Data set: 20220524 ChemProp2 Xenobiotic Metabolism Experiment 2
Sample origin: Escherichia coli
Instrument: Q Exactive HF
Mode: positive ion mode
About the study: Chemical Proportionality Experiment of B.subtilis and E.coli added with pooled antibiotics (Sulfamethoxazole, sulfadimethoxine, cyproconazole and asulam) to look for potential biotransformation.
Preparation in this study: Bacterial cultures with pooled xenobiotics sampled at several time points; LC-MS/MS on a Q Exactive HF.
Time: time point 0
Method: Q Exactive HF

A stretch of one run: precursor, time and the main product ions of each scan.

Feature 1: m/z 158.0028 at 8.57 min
125.0025 (100) 97.0079 (36) 106.9922 (22) 78.9975 (9) 148.0186 (3) 72.0813 (3)

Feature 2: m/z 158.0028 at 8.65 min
125.0026 (100) 97.0080 (38) 106.9923 (21) 78.9976 (9) 148.0182 (4) 113.0600 (3) 72.0813 (3)

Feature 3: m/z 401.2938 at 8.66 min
74.0970 (100) 224.8107 (14) 183.1628 (11) 144.9355 (5)

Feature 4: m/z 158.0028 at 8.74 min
125.0026 (100) 97.0079 (36) 106.9922 (22) 78.9975 (9) 72.0814 (4) 113.0600 (3) 148.0182 (3)

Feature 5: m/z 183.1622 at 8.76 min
113.9638 (100) 74.0969 (91) 131.9743 (62) 155.9746 (42) 72.9377 (23) 159.9691 (20) 132.9586 (19) 177.9558 (18) 90.9481 (11) 141.9586 (11) 102.9484 (11) 140.9834 (11) 116.9663 (9) 139.9823 (8) 114.9484 (8) 56.9427 (8) 148.9761 (7) 117.9663 (6) 57.0706 (5) 96.9381 (5) 155.1174 (5) 154.9897 (5) 108.9587 (4) 88.9323 (4) 123.0795 (4) 120.9595 (4) 107.9503 (4) 65.9115 (3)

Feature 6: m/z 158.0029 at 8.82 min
125.0026 (100) 97.0080 (38) 106.9922 (23) 78.9976 (9) 72.0813 (4) 113.0601 (4) 148.0182 (4)

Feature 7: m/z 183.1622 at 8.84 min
74.0970 (100) 113.9639 (82) 131.9742 (53) 155.9749 (39) 72.9375 (24) 177.9559 (18) 132.9590 (17) 159.9694 (17) 102.9484 (13) 140.9846 (13) 116.9666 (12) 117.9662 (11) 57.0706 (11) 90.9483 (11) 56.9429 (11) 114.9485 (9) 141.9591 (9) 139.9822 (8) 159.9456 (8) 154.9904 (5) 148.9772 (5) 129.9760 (4) 80.9458 (4) 155.1174 (4) 123.8853 (4) 142.9809 (4)

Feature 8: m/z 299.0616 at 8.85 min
299.0613 (100) 283.0312 (21) 224.8093 (18) 285.0282 (7) 281.0526 (6) 104.9375 (5) 214.7788 (5)

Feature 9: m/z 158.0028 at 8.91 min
125.0025 (100) 97.0079 (37) 106.9921 (21) 78.9975 (10) 72.0812 (4) 113.0599 (4) 148.0189 (3)

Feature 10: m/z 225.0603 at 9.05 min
95.8949 (100) 194.1443 (99) 61.9080 (93)

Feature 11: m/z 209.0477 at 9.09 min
209.0470 (100) 184.9602 (38)

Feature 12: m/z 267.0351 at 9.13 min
91.0576 (100) 73.0473 (47) 224.8040 (21) 229.0012 (20) 252.9838 (15) 228.1927 (11) 261.8532 (11) 199.2424 (10) 96.0282 (10)

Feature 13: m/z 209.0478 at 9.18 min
209.0480 (100) 131.0492 (34) 56.0739 (30) 107.1312 (28)

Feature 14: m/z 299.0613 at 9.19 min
299.0612 (100) 285.0287 (68) 283.0298 (24) 268.9957 (21) 224.8096 (18) 91.0576 (18) 73.0472 (11) 197.9954 (7) 117.0278 (6) 265.9055 (6) 93.0552 (6) 86.9796 (6)

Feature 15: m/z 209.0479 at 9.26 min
209.0472 (100) 192.9789 (44) 125.0830 (42) 128.0791 (34) 160.1059 (34) 181.8543 (32)

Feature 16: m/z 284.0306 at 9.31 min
269.9986 (100) 269.9756 (98) 224.8165 (37) 73.0471 (33) 91.0575 (31) 267.9979 (31) 134.1468 (21) 202.8880 (19)

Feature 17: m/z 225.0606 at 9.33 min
91.0577 (100) 211.0100 (93)

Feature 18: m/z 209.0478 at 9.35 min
209.0482 (100) 125.0819 (40) 103.9640 (24) 78.0194 (21)

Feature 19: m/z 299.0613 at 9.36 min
285.0283 (100) 299.0608 (100) 268.9977 (48) 91.0577 (20) 73.0474 (17) 224.8207 (15) 227.0401 (11) 50.9393 (9)

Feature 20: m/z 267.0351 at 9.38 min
91.0577 (100) 73.0473 (47) 252.9830 (23) 229.0015 (21) 267.0320 (21) 60.9898 (11) 197.2511 (11) 180.8474 (10)

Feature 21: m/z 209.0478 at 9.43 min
209.0478 (100) 125.0818 (36)

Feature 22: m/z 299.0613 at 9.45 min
285.0283 (100) 299.0614 (85) 268.9964 (36) 222.1273 (33) 91.0577 (26) 283.0273 (18) 73.0474 (18) 227.0406 (13) 93.0547 (10) 121.1512 (9) 142.1766 (7)

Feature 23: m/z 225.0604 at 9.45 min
66.0474 (100) 126.1107 (100) 220.9569 (92) 106.9921 (90)

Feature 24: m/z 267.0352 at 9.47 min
91.0577 (100) 73.0473 (68) 229.0015 (34) 224.8150 (32) 252.9816 (26) 240.9443 (16) 180.1233 (11) 122.8401 (11) 109.1009 (10)

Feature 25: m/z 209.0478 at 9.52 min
209.0472 (100) 104.0998 (30)

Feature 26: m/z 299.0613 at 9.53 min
299.0607 (100) 285.0283 (93) 268.9966 (38) 224.8121 (24) 91.0578 (22) 73.0471 (15) 283.0291 (14) 225.0428 (11) 154.0048 (10) 91.9654 (9)

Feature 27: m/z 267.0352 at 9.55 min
91.0579 (100) 73.0474 (49) 224.8090 (35) 229.0014 (24) 252.9835 (22) 248.9885 (15) 265.0209 (14) 67.0427 (14) 227.0235 (13) 246.2382 (11)

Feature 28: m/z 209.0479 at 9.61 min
209.0477 (100) 125.0824 (61) 136.1539 (26) 60.9649 (23)

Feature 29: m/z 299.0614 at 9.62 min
285.0283 (100) 299.0608 (83) 268.9964 (50) 91.0576 (32) 224.8230 (17) 73.0473 (16) 224.8015 (12) 93.0540 (10) 281.0475 (9) 120.1305 (8)

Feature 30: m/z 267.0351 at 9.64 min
91.0577 (100) 73.0474 (52) 224.8055 (30) 267.0315 (26) 229.0015 (25) 252.9839 (23) 265.0202 (13) 53.0582 (12) 108.1045 (10)

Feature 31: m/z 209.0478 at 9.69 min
209.0470 (100) 125.0822 (60)

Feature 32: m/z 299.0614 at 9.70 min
285.0275 (100) 299.0620 (79) 91.0574 (29) 268.9962 (28) 224.8029 (16) 224.8273 (16) 189.0338 (9) 73.0472 (9) 202.9439 (7) 67.0398 (7)

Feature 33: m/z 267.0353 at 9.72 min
91.0578 (100) 73.0473 (49) 229.0016 (24) 224.8027 (21) 252.9833 (20) 224.8248 (18) 247.0130 (15) 265.0201 (10) 97.9434 (10)

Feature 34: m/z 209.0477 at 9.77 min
209.0482 (100) 125.0822 (73)

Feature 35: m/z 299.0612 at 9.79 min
299.0605 (100) 285.0275 (81) 268.9960 (29) 91.0576 (21) 224.8034 (15) 224.8248 (11) 84.0782 (8) 281.0541 (8) 73.0472 (8) 178.9776 (7) 214.0853 (7) 294.2528 (7) 185.1415 (6) 227.0435 (6)

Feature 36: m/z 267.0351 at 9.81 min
91.0576 (100) 73.0473 (48) 252.9841 (24) 229.0003 (21) 224.8064 (19) 265.0206 (14) 85.9178 (11) 62.8958 (10) 129.1688 (10)

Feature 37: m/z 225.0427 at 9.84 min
225.0423 (100) 91.0577 (7) 53.0649 (4) 88.9403 (4)

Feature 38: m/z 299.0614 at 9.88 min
299.0611 (100) 285.0273 (78) 91.0578 (29) 268.9970 (24) 224.8037 (17) 73.0476 (14)

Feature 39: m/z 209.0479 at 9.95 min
209.0471 (100) 56.9312 (22)

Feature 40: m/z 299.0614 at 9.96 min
285.0277 (100) 299.0614 (94) 268.9969 (36) 225.0675 (23) 283.0292 (21) 91.0575 (19) 104.9554 (9) 281.0506 (9) 161.0394 (8) 281.7122 (8) 217.7971 (8) 73.0472 (7) 56.0592 (7)

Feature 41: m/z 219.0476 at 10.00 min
91.0578 (100) 73.0474 (40) 137.0819 (7) 121.0649 (4) 161.0814 (3) 111.0802 (3) 193.1577 (2) 57.0704 (2) 114.0732 (2) 175.1482 (2) 109.1012 (2)
